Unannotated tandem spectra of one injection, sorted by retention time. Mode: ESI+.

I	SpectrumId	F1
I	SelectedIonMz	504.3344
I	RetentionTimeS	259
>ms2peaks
236.1319/7
254.1463/7
320.1084/6
332.1805/6
392.2040/6
444.3011/13
445.3262/7
501.3472/8
502.3238/6
504.3279/100

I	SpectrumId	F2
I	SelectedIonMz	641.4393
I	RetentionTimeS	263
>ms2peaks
150.1271/3
352.1625/2
421.1416/5
452.0884/4
463.6823/4
489.1217/3
541.3411/4
623.1688/4
639.4169/6
641.4323/100

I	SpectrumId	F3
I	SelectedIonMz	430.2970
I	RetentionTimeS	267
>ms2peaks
318.1672/27
319.1761/8
427.2989/7
428.2851/5
430.2945/100

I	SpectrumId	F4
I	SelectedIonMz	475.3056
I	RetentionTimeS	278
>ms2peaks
251.0493/88
252.0509/10
307.1113/100
308.1148/20
362.1924/5
363.1729/82
364.1750/24
419.2344/5
472.3734/4
473.4006/4

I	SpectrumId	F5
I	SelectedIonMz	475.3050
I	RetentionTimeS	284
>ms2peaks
251.0488/84
252.0536/11
307.1122/100
308.1159/9
309.1090/5
363.1704/88
364.1760/24
365.1697/4
419.2332/10
435.2770/4

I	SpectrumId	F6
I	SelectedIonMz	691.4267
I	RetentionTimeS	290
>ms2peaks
385.2357/13
389.2320/5
447.2923/4
506.3419/4
621.3945/3
691.4172/100

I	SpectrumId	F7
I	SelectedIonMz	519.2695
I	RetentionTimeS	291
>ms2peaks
401.2230/2
479.2644/100
480.2677/28
481.2702/2

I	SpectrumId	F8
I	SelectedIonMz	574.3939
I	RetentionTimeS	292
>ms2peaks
402.1353/6
403.1337/6
463.2336/9
464.2378/5
515.3322/7
535.3420/7
547.6183/4
570.3192/23
571.3271/100
572.3238/50

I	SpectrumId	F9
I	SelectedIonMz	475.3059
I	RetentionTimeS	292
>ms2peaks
219.1806/22
251.0470/73
307.1111/83
308.1228/17
363.1795/100
364.1645/25
365.1524/21
419.2252/21
472.3381/29
473.3188/40

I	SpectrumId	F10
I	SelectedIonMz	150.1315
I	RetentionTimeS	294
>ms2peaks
120.0817/1
121.0814/1
122.0985/1
134.0980/8
135.1053/41
136.1093/4
150.1295/100

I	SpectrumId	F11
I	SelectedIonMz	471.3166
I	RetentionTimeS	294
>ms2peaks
329.1893/10
368.3513/3
427.2577/3
433.2761/3
469.3460/12
471.3109/100

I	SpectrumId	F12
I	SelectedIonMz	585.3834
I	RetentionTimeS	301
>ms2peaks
219.1787/16
363.2598/4
401.2009/5
402.2047/1
417.1934/3
480.2300/2
525.3521/2
577.0950/2
583.3586/9
585.3786/100

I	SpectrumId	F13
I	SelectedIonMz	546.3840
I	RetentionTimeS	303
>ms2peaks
183.0668/25
377.1979/27
378.1834/23
422.8065/16
432.2384/57
437.2103/24
489.3248/31
490.2973/23
543.4139/37
544.3633/100

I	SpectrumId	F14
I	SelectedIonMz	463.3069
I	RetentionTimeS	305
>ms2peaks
347.2296/5
351.1837/11
419.3090/10
423.3004/7
424.2664/8
461.3097/16
463.3076/100

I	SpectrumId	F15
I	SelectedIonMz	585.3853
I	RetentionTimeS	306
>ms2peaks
401.1979/4
402.2004/2
415.1796/4
583.3636/100

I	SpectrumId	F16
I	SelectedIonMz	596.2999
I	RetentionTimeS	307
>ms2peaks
284.2706/4
305.1723/10
355.1375/5
497.2784/10
537.2999/24
552.3443/7
592.3857/9
593.3903/23
594.3704/11
596.2941/100

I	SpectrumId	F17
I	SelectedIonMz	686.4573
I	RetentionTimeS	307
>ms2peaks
368.3435/4
466.2798/3
604.6425/3
629.4006/3
649.5220/4
683.5644/3
684.0480/3
684.4648/5
684.5739/4
686.4518/100

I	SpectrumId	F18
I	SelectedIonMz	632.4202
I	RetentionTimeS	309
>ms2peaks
248.1306/11
266.1411/27
293.1712/14
329.2401/34
379.2128/10
460.2726/10
477.3081/13
598.3890/14
629.4322/9
632.4276/100

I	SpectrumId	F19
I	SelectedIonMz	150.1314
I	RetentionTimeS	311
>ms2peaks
120.0817/3
134.0960/13
135.1048/43
136.1061/5
150.1288/100

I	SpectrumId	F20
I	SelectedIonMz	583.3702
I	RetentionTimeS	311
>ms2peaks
277.1698/45
329.1794/34
343.1468/36
401.1954/100
402.2026/37
415.1802/69
416.1743/37
417.2001/22
522.3691/21
581.3419/44

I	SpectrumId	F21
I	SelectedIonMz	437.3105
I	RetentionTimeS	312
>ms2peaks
161.1238/7
312.1729/100
313.1760/12
314.1824/15
419.2950/9
435.2946/15

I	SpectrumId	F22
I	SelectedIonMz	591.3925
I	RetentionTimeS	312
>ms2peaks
136.1130/21
281.1406/20
479.2631/100
480.2641/53
537.3120/58
549.3593/23
550.3222/22
554.8779/39
588.4070/40
589.4014/33

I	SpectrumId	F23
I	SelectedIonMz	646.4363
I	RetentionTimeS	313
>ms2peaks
262.1435/13
280.1570/16
414.2673/13
474.2785/19
532.2834/9
534.2992/18
586.4066/54
587.4023/28
644.4090/16
646.4297/100

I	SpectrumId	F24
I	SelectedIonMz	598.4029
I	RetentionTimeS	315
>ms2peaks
150.1283/17
329.2390/7
361.1882/8
385.1937/6
532.3608/11
553.3433/7
595.3748/13
596.3487/10
596.5895/16
598.3961/100

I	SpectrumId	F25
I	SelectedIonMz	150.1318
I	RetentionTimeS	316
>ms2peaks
120.0804/3
134.0975/8
135.1052/45
136.1074/6
150.1292/100

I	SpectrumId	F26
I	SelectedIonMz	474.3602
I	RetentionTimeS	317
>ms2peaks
171.0654/14
249.0689/21
305.1330/44
306.1328/10
360.2147/11
361.1953/100
365.1951/41
417.2599/18
472.3386/11
474.3566/64

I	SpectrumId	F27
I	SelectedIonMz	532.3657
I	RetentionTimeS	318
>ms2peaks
361.1961/16
362.1988/5
417.2645/5
457.2939/4
458.2847/4
473.3136/6
495.3016/100
496.3026/14
529.4029/4
532.3582/87

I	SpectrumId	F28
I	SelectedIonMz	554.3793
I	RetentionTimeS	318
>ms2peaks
234.1209/16
248.1263/29
267.1400/19
288.2015/16
347.1711/18
444.2970/26
481.2909/16
551.3320/100
551.6359/34
552.3273/56

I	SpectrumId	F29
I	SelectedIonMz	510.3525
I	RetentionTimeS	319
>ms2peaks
391.2794/2
451.3690/2
463.3089/2
467.3478/3
495.9587/2
506.3471/2
507.3147/6
508.3589/2
508.4748/3
510.3491/100

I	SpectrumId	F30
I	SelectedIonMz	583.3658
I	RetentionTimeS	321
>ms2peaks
124.0878/5
212.1231/6
401.1969/100
402.2033/22
467.2566/5
468.2614/6
579.3798/10
580.3859/18
581.3839/20
583.3692/79

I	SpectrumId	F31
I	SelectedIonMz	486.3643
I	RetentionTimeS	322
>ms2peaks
262.1064/10
374.2312/100
375.2339/19
376.2386/2
445.3284/11
446.3268/5
482.2842/3
483.2956/6

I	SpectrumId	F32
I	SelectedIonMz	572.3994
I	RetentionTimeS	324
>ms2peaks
150.1280/100
151.1310/15
248.1304/9
400.2428/19
460.2750/13
512.3688/15
513.3840/7
569.4184/9
570.3799/10
572.3928/60

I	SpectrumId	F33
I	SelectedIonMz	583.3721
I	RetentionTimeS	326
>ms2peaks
150.1273/10
255.2343/7
277.1801/6
401.2016/13
511.3509/5
513.3560/9
514.3612/9
580.5554/7
581.3778/8
583.3645/100

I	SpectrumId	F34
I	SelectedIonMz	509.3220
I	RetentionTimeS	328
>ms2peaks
219.1817/35
329.1696/84
401.2328/34
457.2885/31
458.2744/35
465.3222/100
467.3602/33
469.3633/25
506.4470/51
507.3390/54

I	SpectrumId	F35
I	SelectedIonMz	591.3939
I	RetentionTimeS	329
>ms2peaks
150.1283/5
213.0821/5
421.2520/7
479.2576/14
480.2598/6
481.2728/15
533.3781/14
534.3806/4
589.3889/4
591.3851/100

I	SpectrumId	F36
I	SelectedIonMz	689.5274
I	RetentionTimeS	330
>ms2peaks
205.0893/34
251.0936/100
269.1039/30
325.1677/44
407.1661/24
519.2899/50
576.3524/26
579.3154/25
631.4149/83
632.4223/32

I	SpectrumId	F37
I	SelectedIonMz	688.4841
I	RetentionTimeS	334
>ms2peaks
251.0959/28
269.1027/14
308.1525/13
516.3305/24
519.2952/13
576.3542/13
628.4588/31
631.4185/14
686.4630/16
688.4785/100

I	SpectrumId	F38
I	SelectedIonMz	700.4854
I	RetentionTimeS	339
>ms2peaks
256.1343/12
274.1458/10
320.1497/29
416.2025/18
528.3286/35
529.3337/9
588.3501/14
640.4562/31
641.4527/19
700.4756/100

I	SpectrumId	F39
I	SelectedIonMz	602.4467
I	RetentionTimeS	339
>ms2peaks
150.1271/27
225.0767/36
378.1810/29
433.2563/38
488.2903/42
490.3192/87
491.3216/34
493.2770/69
545.3771/80
600.4243/100

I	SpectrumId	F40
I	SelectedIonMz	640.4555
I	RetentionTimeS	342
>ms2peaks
368.3424/42
385.1836/31
401.1880/32
469.7811/38
597.4832/70
636.9347/30
637.1703/33
637.4830/100
637.7580/41
638.4865/55

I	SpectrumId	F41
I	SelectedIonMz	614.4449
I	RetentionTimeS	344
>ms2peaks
372.1815/4
390.1861/30
391.1856/13
428.2283/4
446.2425/5
502.3098/100
503.3106/29
504.3253/4
558.3641/8
584.9270/5

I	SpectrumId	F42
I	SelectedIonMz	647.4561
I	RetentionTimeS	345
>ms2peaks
150.1296/12
423.2031/13
517.3151/14
535.3235/100
536.3257/52
537.3190/11
581.3836/11
607.4042/10
608.3962/14
645.3755/19

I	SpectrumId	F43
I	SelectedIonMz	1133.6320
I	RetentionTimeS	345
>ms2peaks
592.3237/52
692.3495/59
763.4047/92
891.4561/40
962.5031/52
964.4703/37
1034.5565/35
1061.5520/95
1089.5870/100
1131.8730/49

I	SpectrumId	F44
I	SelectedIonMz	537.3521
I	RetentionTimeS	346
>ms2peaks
220.1626/6
263.2074/6
297.1371/6
299.1674/73
301.1729/8
313.1797/100
314.1885/11
534.3766/14
535.4023/11
537.3463/38

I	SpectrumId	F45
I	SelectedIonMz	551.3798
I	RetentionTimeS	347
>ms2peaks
244.1698/73
245.1733/29
246.1758/3
311.1642/4
313.1791/6
441.2141/19
442.2126/4
497.2731/100
498.2812/24
549.3491/6

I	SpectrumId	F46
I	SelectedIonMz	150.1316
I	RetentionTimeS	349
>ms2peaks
120.0813/2
134.0969/10
135.1055/44
136.1081/7
150.1292/100

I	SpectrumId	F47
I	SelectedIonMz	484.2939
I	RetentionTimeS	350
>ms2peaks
137.0863/1
244.0824/3
245.0833/1
316.1070/2
317.1061/1
318.0951/1
441.3610/1
481.3652/1
482.3969/1
484.2878/100

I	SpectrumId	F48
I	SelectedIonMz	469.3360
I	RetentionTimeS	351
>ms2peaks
466.4425/5
467.2407/6
467.3758/56
469.3347/100

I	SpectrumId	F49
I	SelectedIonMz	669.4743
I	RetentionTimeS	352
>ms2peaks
150.1302/5
226.9492/7
300.2948/4
311.3076/4
469.3236/4
591.9802/5
665.4719/7
666.4841/7
667.4528/4
669.4670/100

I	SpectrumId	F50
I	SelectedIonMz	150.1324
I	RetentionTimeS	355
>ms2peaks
120.0806/3
134.0976/10
135.1059/48
136.1080/6
150.1294/100

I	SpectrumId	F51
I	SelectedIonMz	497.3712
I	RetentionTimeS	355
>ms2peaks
226.9566/3
329.1858/4
427.3689/2
453.3528/3
457.3394/3
494.3611/2
494.5729/6
495.3960/4
495.5695/4
497.3641/100

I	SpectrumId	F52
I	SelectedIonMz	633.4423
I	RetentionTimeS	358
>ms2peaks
181.1053/6
409.1831/16
411.1985/7
521.3074/32
522.3102/8
523.3243/24
524.3371/5
591.4584/7
631.4899/6
633.4359/100

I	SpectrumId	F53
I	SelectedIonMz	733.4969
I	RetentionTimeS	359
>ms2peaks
279.0862/78
297.0958/42
353.1590/23
449.2122/28
561.3386/46
562.3439/31
673.4638/100
674.4733/46
730.5210/33
731.5231/25

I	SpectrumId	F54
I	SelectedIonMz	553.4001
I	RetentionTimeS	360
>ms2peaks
263.2000/7
312.1733/2
313.1831/100
314.1862/19
315.1808/7

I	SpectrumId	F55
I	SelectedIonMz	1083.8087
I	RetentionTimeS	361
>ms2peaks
263.2020/4
313.1841/69
314.1866/13
315.1829/4
553.3923/100
554.3948/27
555.3928/7

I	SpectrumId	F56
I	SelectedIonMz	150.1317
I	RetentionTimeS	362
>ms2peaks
120.0788/1
121.0856/1
122.1007/2
134.0967/10
135.1050/61
136.1118/9
150.1289/100

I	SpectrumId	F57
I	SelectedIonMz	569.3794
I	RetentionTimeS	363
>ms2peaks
329.1814/1
401.1992/3
569.3847/100

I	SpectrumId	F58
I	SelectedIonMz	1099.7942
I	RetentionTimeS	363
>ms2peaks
263.1997/5
313.1834/90
314.1861/14
315.1842/4
553.3911/100
554.3934/29
555.3933/8
556.3942/2
569.3861/12
570.3896/2

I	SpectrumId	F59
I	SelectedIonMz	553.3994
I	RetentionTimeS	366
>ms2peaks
263.2001/6
312.1727/2
313.1831/100
314.1864/18
315.1823/5

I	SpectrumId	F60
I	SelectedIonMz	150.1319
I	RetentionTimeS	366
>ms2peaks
120.0810/3
134.0987/9
135.1055/47
136.1085/7
150.1297/100

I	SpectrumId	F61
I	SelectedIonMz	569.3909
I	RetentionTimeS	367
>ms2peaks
150.1246/1
329.1906/1
401.1991/2
565.3696/1
566.3808/2
566.5731/1
567.3820/1
569.3847/100

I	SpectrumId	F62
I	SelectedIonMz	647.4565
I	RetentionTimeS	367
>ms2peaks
213.0847/3
365.1951/3
423.1992/10
477.3143/5
535.3271/19
536.3280/7
537.3436/6
538.3477/3
589.4464/6
647.4506/100

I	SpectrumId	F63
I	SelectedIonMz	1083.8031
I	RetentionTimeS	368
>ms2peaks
263.1963/4
313.1819/100
314.1891/13
315.1775/5
316.1730/3
501.5968/3
553.3885/93
554.3929/29
555.3844/9
812.4048/3

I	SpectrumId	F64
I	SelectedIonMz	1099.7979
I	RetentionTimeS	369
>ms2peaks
226.9524/10
263.2061/10
313.1839/77
314.1898/19
315.1874/6
553.3864/100
554.3931/25
555.3952/12
569.3835/11
571.3965/5

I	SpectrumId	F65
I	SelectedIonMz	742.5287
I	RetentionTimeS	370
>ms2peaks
212.1221/100
308.1474/36
460.2664/52
572.3935/71
573.3890/22
632.4056/27
684.5161/88
685.5250/27
701.4250/28
742.5176/68

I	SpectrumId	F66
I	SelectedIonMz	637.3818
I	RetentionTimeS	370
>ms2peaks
136.1147/5
150.1255/4
385.2317/8
569.3860/100
570.3874/62
571.3880/8
634.4637/4

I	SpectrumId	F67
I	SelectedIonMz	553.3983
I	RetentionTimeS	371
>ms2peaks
263.2000/6
312.1745/16
313.1825/100
314.1859/18
315.1826/7

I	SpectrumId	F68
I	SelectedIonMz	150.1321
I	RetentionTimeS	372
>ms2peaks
120.0823/2
134.0982/10
135.1055/54
136.1079/7
150.1290/100

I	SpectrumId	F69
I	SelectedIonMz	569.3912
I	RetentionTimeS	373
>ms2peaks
226.9513/5
263.2000/3
277.2174/3
313.1844/19
314.1919/3
327.1989/20
328.2036/4
401.2193/3
567.4106/18
569.3857/100

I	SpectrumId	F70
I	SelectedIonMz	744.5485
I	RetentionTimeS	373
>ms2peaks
212.1209/17
251.0951/22
308.1505/15
460.2713/18
572.3875/22
632.4147/19
684.5213/25
687.4828/11
742.5266/16
744.5407/100

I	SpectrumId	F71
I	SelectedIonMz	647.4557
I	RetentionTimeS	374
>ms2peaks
150.1280/11
423.1940/7
475.3052/16
477.3105/8
535.3211/28
536.3250/11
587.4282/24
588.4274/10
589.4302/12
647.4495/100

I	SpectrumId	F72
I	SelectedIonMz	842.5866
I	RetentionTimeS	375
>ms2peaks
300.1578/22
318.1707/14
346.1664/42
498.2807/18
610.4016/21
670.4272/21
730.4454/16
782.5510/40
783.5627/19
842.5746/100

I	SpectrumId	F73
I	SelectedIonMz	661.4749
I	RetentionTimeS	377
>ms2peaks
225.0779/59
377.1939/34
437.2166/22
489.3183/59
549.3383/100
550.3411/28
601.4431/94
602.4440/42
658.5018/38
659.5030/29

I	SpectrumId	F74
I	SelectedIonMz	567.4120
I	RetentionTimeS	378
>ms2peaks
226.9519/10
263.2046/11
313.1819/100
314.1812/12
315.1855/7
327.1989/84
328.2061/18
401.2076/8
564.4175/9
567.4089/39

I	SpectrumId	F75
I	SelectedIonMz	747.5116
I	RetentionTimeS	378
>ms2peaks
150.1267/36
151.1316/16
251.0952/100
252.1004/16
269.1040/21
424.2686/18
684.5088/12
687.4765/26
688.5046/42
744.5388/39

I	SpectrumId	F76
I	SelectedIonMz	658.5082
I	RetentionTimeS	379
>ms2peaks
207.0688/9
225.0776/30
377.1923/16
489.3181/35
546.3745/31
547.3798/8
549.3392/38
601.4427/51
602.4442/12
658.4993/100

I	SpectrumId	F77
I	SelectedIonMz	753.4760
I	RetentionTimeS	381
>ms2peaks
246.1546/18
274.1448/21
292.1550/18
320.1463/49
472.2596/30
584.3873/53
585.3928/19
644.4093/41
696.5095/57
753.4647/100

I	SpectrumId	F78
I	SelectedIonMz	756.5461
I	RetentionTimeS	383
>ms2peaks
150.1293/92
274.1443/16
320.1532/14
472.2675/17
584.3914/37
644.4119/18
696.5210/29
753.4623/20
754.4710/17
756.5375/100

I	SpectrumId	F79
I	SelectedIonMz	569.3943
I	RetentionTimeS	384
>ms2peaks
263.1878/18
283.2565/11
285.2339/9
313.1807/7
329.1755/100
330.1751/24
527.3884/12
566.4225/8
566.6050/8
567.4434/14

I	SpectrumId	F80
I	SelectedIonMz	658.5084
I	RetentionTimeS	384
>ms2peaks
212.1154/21
225.0781/36
243.0905/15
489.3181/28
546.3758/30
549.3367/73
550.3384/15
601.4412/46
656.4859/59
658.5031/100

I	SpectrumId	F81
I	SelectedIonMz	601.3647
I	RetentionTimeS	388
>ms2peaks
150.1303/5
212.1230/2
298.2295/4
329.1698/2
433.1716/2
471.3069/2
537.4048/4
538.4036/3
599.5217/2
601.3616/100

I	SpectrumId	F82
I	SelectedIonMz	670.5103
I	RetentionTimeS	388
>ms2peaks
334.1317/6
428.2439/4
446.2535/15
447.2619/5
558.3792/36
559.3870/11
601.3640/15
602.3653/5
629.3701/5
670.5081/100

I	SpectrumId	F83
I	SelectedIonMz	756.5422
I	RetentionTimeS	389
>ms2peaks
150.1308/8
151.1331/5
320.1550/2
601.3567/3
647.4553/4
659.3760/2
696.5002/2
753.4777/4
754.4846/4
756.5408/100

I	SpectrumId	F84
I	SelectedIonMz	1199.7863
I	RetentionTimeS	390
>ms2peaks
219.1791/6
259.1790/6
898.5962/5
919.6691/4
921.5890/10
922.5884/8
1116.2197/5
1195.7592/5
1197.7694/29
1199.7805/100

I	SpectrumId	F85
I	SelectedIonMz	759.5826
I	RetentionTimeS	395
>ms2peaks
403.2532/12
423.2015/13
516.3775/16
647.4465/46
648.4494/17
756.5331/74
757.0309/42
757.5592/72
758.0328/13
759.5781/100

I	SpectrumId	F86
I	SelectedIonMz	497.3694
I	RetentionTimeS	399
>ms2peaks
158.9696/2
226.9538/3
259.1393/1
263.1988/1
329.1754/5
330.1786/1
331.1896/1
494.3732/1
495.4078/2
497.3628/100

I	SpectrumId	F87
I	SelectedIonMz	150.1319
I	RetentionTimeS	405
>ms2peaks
120.0818/2
134.0975/8
135.1062/40
136.1086/4
150.1306/100

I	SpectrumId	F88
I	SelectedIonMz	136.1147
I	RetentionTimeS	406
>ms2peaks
121.0917/19
134.1002/5
136.1141/100

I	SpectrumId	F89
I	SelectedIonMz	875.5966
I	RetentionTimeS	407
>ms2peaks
277.1122/27
305.1018/39
323.1164/59
703.4549/36
813.6078/28
815.5687/50
816.5641/42
872.6276/57
873.6310/28
875.5928/100

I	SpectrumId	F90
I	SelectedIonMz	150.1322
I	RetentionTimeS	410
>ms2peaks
120.0802/1
134.0982/10
135.1063/45
136.1089/5
150.1303/100

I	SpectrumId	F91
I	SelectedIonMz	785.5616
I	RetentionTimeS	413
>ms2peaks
235.2164/4
297.0991/4
674.4594/6
677.4205/6
729.5295/6
782.6036/5
783.0717/4
783.2170/6
783.5989/4
785.5523/100

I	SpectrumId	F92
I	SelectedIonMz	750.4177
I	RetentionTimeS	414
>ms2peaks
487.1847/5
653.3151/5
693.3512/26
694.3566/9
695.3494/14
696.3655/4
709.3843/100
710.3884/59
711.3853/55
712.3878/16

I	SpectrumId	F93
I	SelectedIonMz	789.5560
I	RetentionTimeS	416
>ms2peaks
279.0872/23
505.2814/14
617.4052/23
618.4053/10
677.4300/15
729.5341/24
730.5312/13
786.5820/11
787.5911/8
789.5520/100

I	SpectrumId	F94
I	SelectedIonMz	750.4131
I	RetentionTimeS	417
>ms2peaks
333.0688/3
653.3274/4
693.3473/25
694.3590/9
695.3502/10
696.3576/5
709.3818/100
710.3873/52
711.3858/59
712.3851/16

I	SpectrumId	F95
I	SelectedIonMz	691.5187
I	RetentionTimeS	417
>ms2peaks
226.9506/5
368.3815/5
465.2400/8
467.2563/6
577.3727/20
578.3718/7
579.3880/20
580.3843/8
689.4973/22
691.5098/100

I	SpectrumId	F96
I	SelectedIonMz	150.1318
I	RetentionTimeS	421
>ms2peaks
120.0808/2
134.0973/11
135.1055/46
136.1074/5
150.1295/100

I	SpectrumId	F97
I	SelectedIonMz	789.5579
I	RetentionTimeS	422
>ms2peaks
279.0881/27
297.0976/16
505.2754/20
617.4003/23
677.4242/19
729.5286/32
730.5241/19
786.5856/13
787.5883/12
789.5504/100

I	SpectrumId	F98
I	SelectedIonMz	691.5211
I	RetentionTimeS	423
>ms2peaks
403.2497/10
465.2416/29
467.2571/16
535.3399/20
536.3443/12
577.3724/64
578.3793/26
579.3879/19
580.3682/14
689.4981/100

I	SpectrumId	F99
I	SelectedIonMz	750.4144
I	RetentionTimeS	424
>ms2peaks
150.1306/8
487.1824/8
505.1870/9
653.3207/8
693.3441/23
694.3570/11
709.3807/100
710.3856/50
711.3772/63
712.3776/15

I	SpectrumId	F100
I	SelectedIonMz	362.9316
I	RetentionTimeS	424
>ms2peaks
158.9668/100

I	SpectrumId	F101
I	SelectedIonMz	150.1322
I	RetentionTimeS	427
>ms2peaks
120.0810/3
134.0971/10
135.1053/42
136.1088/5
150.1297/100

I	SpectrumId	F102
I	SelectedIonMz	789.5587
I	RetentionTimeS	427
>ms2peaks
233.0824/25
251.0954/25
261.0773/20
279.0887/100
297.1004/61
505.2751/27
617.3951/31
677.4194/26
729.5266/35
730.5206/33

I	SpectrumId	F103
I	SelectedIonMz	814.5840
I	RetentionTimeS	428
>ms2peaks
150.1279/100
243.1895/19
336.9281/27
676.6202/12
721.8015/19
758.8805/19

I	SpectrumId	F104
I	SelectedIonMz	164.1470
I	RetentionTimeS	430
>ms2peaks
134.0923/11
135.1064/42
136.1060/6
147.0854/6
149.1130/11
162.1181/8
164.1433/100

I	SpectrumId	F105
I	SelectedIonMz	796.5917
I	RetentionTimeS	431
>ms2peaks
150.1294/74
226.9591/23
444.1820/22
462.2177/27
502.9381/20
574.3269/68
575.3832/15
686.4603/100
687.4570/43
794.6775/18

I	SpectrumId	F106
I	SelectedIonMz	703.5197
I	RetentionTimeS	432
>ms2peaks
322.1612/2
349.1425/1
350.1603/2
461.2573/2
479.2598/11
480.2679/3
591.3843/32
592.3901/14
593.3891/3
703.5122/100

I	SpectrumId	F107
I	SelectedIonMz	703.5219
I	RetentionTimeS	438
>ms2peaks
286.1447/7
322.1652/11
350.1656/5
434.2898/5
479.2594/12
480.2651/5
591.3864/36
592.3932/14
593.3981/7
703.5121/100

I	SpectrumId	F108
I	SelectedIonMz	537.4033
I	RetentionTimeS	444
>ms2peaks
369.2044/100

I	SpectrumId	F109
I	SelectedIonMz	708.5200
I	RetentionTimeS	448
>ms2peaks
383.1420/20
439.2015/57
495.2640/100
496.2634/40
551.3228/50
552.3262/27
607.3877/58
608.3914/20
663.4462/12
687.4550/16

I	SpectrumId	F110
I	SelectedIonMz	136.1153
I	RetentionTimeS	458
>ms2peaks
120.0824/14
121.0898/39
122.0936/6
134.0965/7
136.1140/100

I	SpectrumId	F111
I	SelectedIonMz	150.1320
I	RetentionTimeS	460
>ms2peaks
120.0817/2
134.0967/10
135.1056/44
136.1084/6
150.1299/100

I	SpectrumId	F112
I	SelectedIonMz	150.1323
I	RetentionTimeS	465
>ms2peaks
120.0811/3
134.0966/9
135.1054/49
136.1067/5
150.1294/100

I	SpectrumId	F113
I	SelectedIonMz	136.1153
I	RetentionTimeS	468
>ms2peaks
120.0816/4
121.0880/31
134.0998/15
136.1123/100

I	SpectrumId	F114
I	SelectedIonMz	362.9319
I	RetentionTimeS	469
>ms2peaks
158.9656/100
160.9723/28
275.1684/26
306.8357/28
361.2297/53

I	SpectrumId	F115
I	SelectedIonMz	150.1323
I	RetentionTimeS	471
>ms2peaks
120.0794/2
134.0963/10
135.1048/41
136.1077/4
150.1288/100

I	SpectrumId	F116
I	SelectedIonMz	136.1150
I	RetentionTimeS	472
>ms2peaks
120.0798/10
121.0891/34
122.0970/3
134.1014/5
136.1128/100

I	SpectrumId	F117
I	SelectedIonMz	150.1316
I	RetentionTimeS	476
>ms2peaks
120.0815/2
134.0967/9
135.1057/44
136.1094/7
150.1298/100

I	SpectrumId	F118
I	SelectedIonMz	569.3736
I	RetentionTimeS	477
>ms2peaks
158.9611/5
226.9526/19
525.1947/7
525.4061/5
569.3663/100

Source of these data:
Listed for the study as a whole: unidentified soil organisms, unidentified plant colonizing microorganisms
Mass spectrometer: micrOTOF-Q II
Preparation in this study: Swabs soaked in ethyl acetate used to sample plant surfaces and soil; extracts analysed by LC-MS on a micrOTOF-Q II.
Material: leaf swab
Extract: ethyl acetate
Project: Tomato Plant 3D Swabs with controls
Keywords: plants, microbiome, soil
Accession: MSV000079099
